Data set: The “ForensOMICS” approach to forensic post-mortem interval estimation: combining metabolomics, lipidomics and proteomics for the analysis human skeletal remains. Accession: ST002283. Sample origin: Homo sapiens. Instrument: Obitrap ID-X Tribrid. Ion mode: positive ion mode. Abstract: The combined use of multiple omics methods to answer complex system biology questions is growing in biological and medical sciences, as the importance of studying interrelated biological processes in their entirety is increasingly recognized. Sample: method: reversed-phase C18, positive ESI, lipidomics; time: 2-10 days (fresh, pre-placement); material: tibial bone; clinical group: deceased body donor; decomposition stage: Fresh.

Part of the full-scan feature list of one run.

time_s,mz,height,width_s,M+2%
680,519.044,4.7e5,11,-
680,550.421,4.2e5,17,-
680,926.790,4.2e5,11,-
681,422.386,8.4e5,17,-
681,950.803,1.3e6,8,32
681,466.412,9.1e5,3,-
681,378.360,7.5e5,10,-
681,976.818,6.3e5,6,-
681,483.378,5.8e5,36,-
681,464.375,5.0e5,12,-
681,580.431,3.8e5,12,-
681,453.400,3.7e5,3,-
683,884.773,6.0e5,9,-
683,977.821,3.7e5,7,-
684,829.709,5.5e5,5,-
686,856.740,1.6e6,8,-
686,880.719,7.7e5,5,-
686,745.634,5.5e5,5,-
686,908.748,4.2e5,4,-
687,884.735,2.6e6,7,-
687,771.649,2.2e6,5,12
687,912.764,1.9e6,8,-
687,938.782,1.5e6,8,-
687,882.756,9.4e5,6,-
687,946.788,7.3e5,6,-
687,924.825,6.0e5,5,-
687,956.828,4.2e5,6,-
687,858.718,4.0e5,5,-
687,621.772,4.0e5,7,-
687,808.740,5.3e5,5,-
688,948.800,2.1e6,6,-
688,895.814,1.3e6,7,-
688,534.054,7.0e5,5,-
688,897.795,4.2e5,5,-
688,974.818,3.8e5,4,-
688,866.782,1.9e6,6,20
689,663.456,2.3e6,2,-
689,798.668,2.0e6,6,-
689,897.756,1.7e6,6,20
689,916.797,1.6e6,2,-
689,708.514,1.6e6,4,-
689,914.780,1.6e6,2,-
689,888.765,1.2e6,2,-
689,680.482,1.2e6,3,-
689,886.745,1.1e6,7,-
689,834.756,1.0e6,6,-
689,891.786,9.0e5,3,-
689,578.080,6.4e5,36,-
689,813.640,5.6e5,6,-
689,902.819,4.4e5,3,-
689,862.748,4.3e5,4,-
690,946.155,4.1e5,4,-
690,568.403,4.1e5,4,-
691,563.405,5.6e5,3,-
691,835.760,5.1e5,6,-
691,860.771,1.3e6,7,24
691,839.654,9.0e5,4,-
691,572.434,6.6e5,43,-
691,524.376,4.7e5,12,-
693,889.799,3.7e5,5,-
695,886.786,1.1e6,7,-
695,901.628,7.2e5,4,-
695,865.670,6.7e5,9,27
695,688.522,2.9e6,2,-
695,791.561,2.9e6,3,-
695,813.575,2.8e6,3,-
695,790.591,2.1e6,3,-
695,483.410,1.8e6,2,-
695,496.423,1.7e6,3,-
695,1124.826,1.7e6,2,24
695,540.449,1.7e6,3,-
695,1168.852,1.7e6,2,22
695,584.475,1.6e6,3,-
695,770.552,1.6e6,4,-
695,732.549,1.5e6,3,-
695,1080.800,1.5e6,2,-
695,835.587,1.4e6,3,-
695,904.694,1.4e6,3,-
695,858.102,1.4e6,4,-
695,1036.774,1.4e6,2,-
695,992.747,1.4e6,3,16
695,628.501,1.3e6,3,-
695,948.720,1.3e6,3,-
695,776.574,1.3e6,3,-
695,816.643,1.2e6,2,-
695,799.559,1.2e6,5,-
695,834.617,1.2e6,3,-
695,860.668,1.2e6,3,-
695,712.510,1.1e6,2,-
695,672.528,1.0e6,2,-
695,747.569,1.0e6,2,-
695,469.395,1.0e6,3,-
695,878.642,9.6e5,2,-
695,778.767,9.4e5,5,-
695,672.491,9.1e5,3,-
695,879.612,9.0e5,3,-
695,1184.848,8.9e5,2,-
695,821.572,8.9e5,7,-
695,1096.794,8.8e5,2,-
695,964.716,8.6e5,2,-
695,772.616,8.4e5,2,-
695,820.601,8.3e5,2,-
695,832.637,8.1e5,2,-
695,1052.768,7.9e5,3,-
695,920.689,7.9e5,2,-
695,844.087,7.8e5,3,-
695,876.663,7.5e5,3,-
695,1008.743,7.4e5,2,-
695,1140.820,7.2e5,3,-
695,576.412,7.1e5,2,-
695,728.591,7.1e5,2,-
695,788.611,6.7e5,2,-
695,658.476,6.7e5,2,-
695,421.354,6.6e5,2,-
695,727.027,6.6e5,6,-
695,924.142,6.2e5,3,-
695,432.282,5.9e5,8,-
695,716.553,5.7e5,7,-
695,683.001,5.7e5,5,-
695,922.668,5.7e5,3,-
695,684.564,5.7e5,5,-
695,705.014,5.6e5,4,-
695,865.598,5.5e5,11,-
695,620.438,5.2e5,4,-
695,702.503,5.1e5,2,-
695,488.360,5.1e5,3,-
695,760.544,5.1e5,3,-
695,744.586,5.0e5,4,-
695,887.611,4.9e5,4,-
695,577.746,4.6e5,27,-
695,837.093,4.4e5,7,-
695,717.521,4.1e5,6,-
695,700.559,4.1e5,2,-
695,910.126,4.0e5,4,-
695,760.579,4.0e5,7,-
695,629.469,4.0e5,4,-
695,554.428,3.9e5,3,-
695,640.538,3.8e5,3,-
695,945.653,3.7e5,8,-
696,505.893,5.6e5,3,-
696,892.689,4.5e5,11,-
696,901.797,1.4e6,10,-
696,804.782,1.2e6,6,20
696,849.839,5.7e5,5,-
698,868.740,1.3e6,5,-
698,917.701,9.2e5,9,-
698,891.685,8.4e5,11,-
699,912.802,9.3e5,9,-
699,519.378,4.1e5,8,-
700,938.818,1.0e6,6,-
700,931.817,3.7e5,12,-
700,877.718,8.4e5,11,-
701,930.813,7.3e5,11,-
702,808.736,2.1e6,7,-
702,946.787,2.0e6,6,-
702,918.704,6.6e5,8,-
702,974.818,6.5e5,7,-
702,754.694,6.4e5,7,-
702,563.404,5.7e5,18,-
702,957.832,5.3e5,9,-
703,936.766,4.6e5,22,-
704,811.680,5.8e5,7,-
704,958.842,5.2e5,13,-
704,592.421,4.7e5,7,-
705,886.750,1.9e6,4,26
705,984.860,4.6e5,9,-
706,956.829,8.0e5,9,-
706,622.106,3.6e5,18,-
706,912.766,1.7e6,5,-
706,914.780,1.5e6,5,-
706,837.696,1.1e6,6,21
706,940.798,9.1e5,5,28
706,700.629,5.1e5,12,-
706,812.683,4.1e5,5,-
708,792.710,8.9e5,2,-
709,863.712,1.2e6,7,-
711,510.438,4.0e5,6,-
711,889.727,6.0e5,7,19
712,911.789,5.8e5,5,-
712,953.759,4.5e5,4,-
712,791.595,3.8e5,5,-
712,976.835,1.7e6,5,30
713,927.743,1.8e6,4,21
713,910.787,6.0e5,5,-
713,607.431,5.0e5,3,-
713,728.661,4.8e5,11,-
713,943.718,3.9e5,4,-
715,534.389,3.9e5,2,-
716,836.770,7.0e5,6,-
716,841.669,5.8e5,4,-
716,894.813,5.4e5,4,-
716,773.665,4.2e5,4,-
717,799.680,2.6e6,5,19
717,920.829,1.8e6,3,23
717,862.786,1.3e6,6,-
717,948.860,7.2e5,5,-
717,521.458,7.0e5,3,-
717,912.765,6.2e5,7,-
717,526.397,5.5e5,7,-
717,938.781,4.4e5,6,-
717,921.695,4.1e5,3,-
717,867.685,1.0e6,6,-
717,771.053,6.8e5,3,-
717,843.586,6.5e5,4,-
717,533.719,5.6e5,21,-
717,547.473,5.5e5,5,-
717,660.988,5.4e5,6,-
717,614.449,4.5e5,4,-
717,554.061,4.2e5,4,-
717,500.381,3.9e5,8,-
717,541.452,3.8e5,4,-
717,580.431,3.8e5,5,-
717,629.469,3.6e5,4,-
718,814.155,4.6e5,5,-
718,827.408,4.4e5,4,-
718,923.640,5.5e5,4,-
718,1125.831,4.5e5,4,-
718,523.474,4.0e5,5,-
718,421.354,3.9e5,15,-
719,888.801,1.5e6,6,-
719,549.489,5.9e5,6,-
719,917.829,4.8e5,5,-
719,868.687,4.1e5,7,-
719,902.631,3.9e5,7,-
719,878.802,4.0e5,5,-
721,993.750,4.6e5,14,-
721,865.553,1.1e6,6,-
723,1124.827,7.4e5,13,-
723,913.799,6.3e5,8,-
723,601.520,5.5e5,5,-
723,727.027,4.8e5,6,-
723,872.470,4.6e5,3,-
723,898.681,1.8e6,3,-
723,575.505,7.2e5,8,-
724,898.870,1.3e6,5,-
724,904.817,4.1e5,12,-
724,788.612,3.9e5,7,-
724,939.814,6.1e5,3,-
724,1053.774,3.6e5,4,-
725,919.716,1.0e6,9,-
725,599.504,7.4e5,5,-
725,943.845,5.8e5,6,-
725,894.704,5.1e5,9,-
725,689.526,4.9e5,9,-
725,945.651,4.8e5,3,-
725,940.832,1.9e6,7,23
725,872.851,1.9e6,7,-
725,949.804,1.8e6,7,-
725,873.674,1.5e6,7,-
725,778.048,1.3e6,9,-
725,899.685,1.3e6,7,-
725,821.573,9.6e5,5,-
725,899.875,9.4e5,6,-
725,959.849,6.5e5,8,-
725,1168.853,6.5e5,7,-
725,899.924,5.9e5,3,-
725,880.075,5.8e5,4,-
725,906.424,5.8e5,6,-
725,891.248,5.6e5,4,-
725,1140.821,5.3e5,7,-
725,865.596,5.1e5,4,-
725,1037.776,4.6e5,14,-
725,771.054,4.4e5,12,-
725,425.368,4.2e5,16,-
725,965.719,4.0e5,7,-
725,760.580,3.8e5,3,-
726,955.851,7.2e5,8,-
726,932.829,7.0e5,7,-
726,855.733,5.5e5,6,-
726,592.421,5.1e5,3,-
726,778.549,5.0e5,5,-
726,945.712,4.8e5,4,-
727,948.803,2.0e6,7,-
727,958.845,1.0e6,10,-
727,893.701,8.2e5,10,-
727,388.256,6.9e5,6,-
727,933.832,5.0e5,8,-
727,378.332,4.6e5,1,-
727,636.447,3.8e5,3,-
727,651.458,3.8e5,3,-
728,960.856,5.2e5,7,-
728,660.988,4.7e5,11,-
728,920.722,4.5e5,4,-
728,815.080,4.0e5,12,-
729,976.834,4.9e5,7,-
729,870.756,1.2e6,3,-
729,858.756,1.0e6,4,-
729,768.710,9.0e5,5,-
729,885.775,6.4e5,2,-
729,683.002,5.4e5,6,-
729,825.696,5.3e5,4,-
729,1081.802,5.2e5,12,-
729,408.334,4.4e5,13,-
729,616.961,4.3e5,4,-
729,509.701,4.0e5,6,-
729,800.563,4.0e5,19,-
729,534.054,4.0e5,20,-
729,844.739,3.8e5,6,-
730,579.930,1.1e6,8,-
730,986.876,4.2e5,7,-
731,571.430,2.2e6,22,-
731,549.417,1.9e6,16,-
731,593.945,1.8e6,18,-
731,782.725,1.5e6,5,23
731,527.404,1.4e6,17,-
731,777.546,1.2e6,8,-
731,535.402,1.1e6,10,-
731,668.484,9.2e5,2,-
731,813.696,8.3e5,5,19
731,548.395,7.6e5,6,-
731,378.360,6.4e5,12,-
731,578.415,6.1e5,2,-
731,553.727,6.1e5,3,-
731,483.378,5.9e5,8,-
731,505.893,5.8e5,4,-
731,438.344,5.7e5,4,-
731,419.317,5.7e5,20,-
731,533.720,5.6e5,18,-
731,749.040,5.4e5,4,-
731,422.386,5.2e5,14,-
731,580.431,5.2e5,6,-
731,844.589,4.9e5,2,-
731,866.101,4.9e5,3,-
731,541.416,4.8e5,3,-
731,568.403,4.4e5,2,-
731,636.782,4.4e5,2,-
731,539.052,4.1e5,3,-
731,554.428,4.1e5,2,-
731,466.412,4.1e5,9,-
731,861.673,4.0e5,12,-
731,488.360,4.0e5,11,-
731,497.426,3.7e5,14,-
731,520.334,3.7e5,2,-
731,717.522,3.7e5,6,-
732,563.070,5.5e5,21,-
733,866.730,2.0e6,6,-
733,839.711,1.7e6,7,18
733,513.890,4.4e5,18,-
734,622.107,4.3e5,15,-
734,916.826,2.2e6,7,-
734,978.850,2.2e6,9,-
734,892.746,1.0e6,8,-
734,881.701,5.7e5,5,33
734,945.652,3.9e5,3,-
736,891.742,1.6e6,8,-
736,979.853,1.5e6,8,14
736,955.774,4.4e5,9,-
736,893.749,3.7e5,8,-
737,912.803,2.3e6,7,-
737,940.834,1.0e6,7,-
737,917.830,5.5e5,7,-
737,647.461,4.8e5,16,-
737,793.066,3.7e5,3,-
738,929.758,1.7e6,7,22
738,945.733,4.0e5,8,-
740,903.743,2.0e6,5,-
740,896.771,1.8e6,2,-
740,808.740,1.7e6,2,-
740,877.727,1.5e6,2,-
740,623.956,1.4e6,25,-
740,851.711,8.8e5,3,-
740,870.756,8.6e5,3,-
740,532.386,6.1e5,2,-
740,491.376,6.0e5,3,-
740,513.389,5.8e5,23,-
740,708.514,5.8e5,18,-
740,658.477,5.5e5,3,-
740,572.434,5.3e5,17,-
740,832.637,5.1e5,2,-
740,902.631,5.1e5,2,-
740,607.431,4.9e5,13,-
740,760.544,4.9e5,2,-
740,598.087,4.6e5,3,-
740,563.739,4.2e5,3,-
740,549.063,4.2e5,4,-
740,576.412,4.0e5,4,-
740,524.710,3.9e5,2,-
740,905.698,3.9e5,5,-
740,598.453,3.8e5,2,-
740,646.973,3.7e5,4,-
740,816.642,5.5e5,22,-
740,919.717,3.9e5,5,-
743,864.800,6.0e5,5,-
743,869.701,5.7e5,4,-
744,827.712,2.3e6,5,21
744,919.848,4.8e5,5,-
744,924.143,4.3e5,4,-
745,890.817,1.6e6,5,-
745,549.490,1.3e6,4,-
745,814.578,8.2e5,11,-
745,1096.796,5.9e5,7,-
745,865.805,5.0e5,4,-
745,1169.856,3.6e5,3,-
745,575.505,1.4e6,7,-
745,901.625,8.8e5,4,-
745,836.589,8.8e5,7,-
745,876.665,7.6e5,4,-
745,570.422,6.1e5,7,-
745,1125.831,6.0e5,11,-
745,906.836,4.9e5,3,-
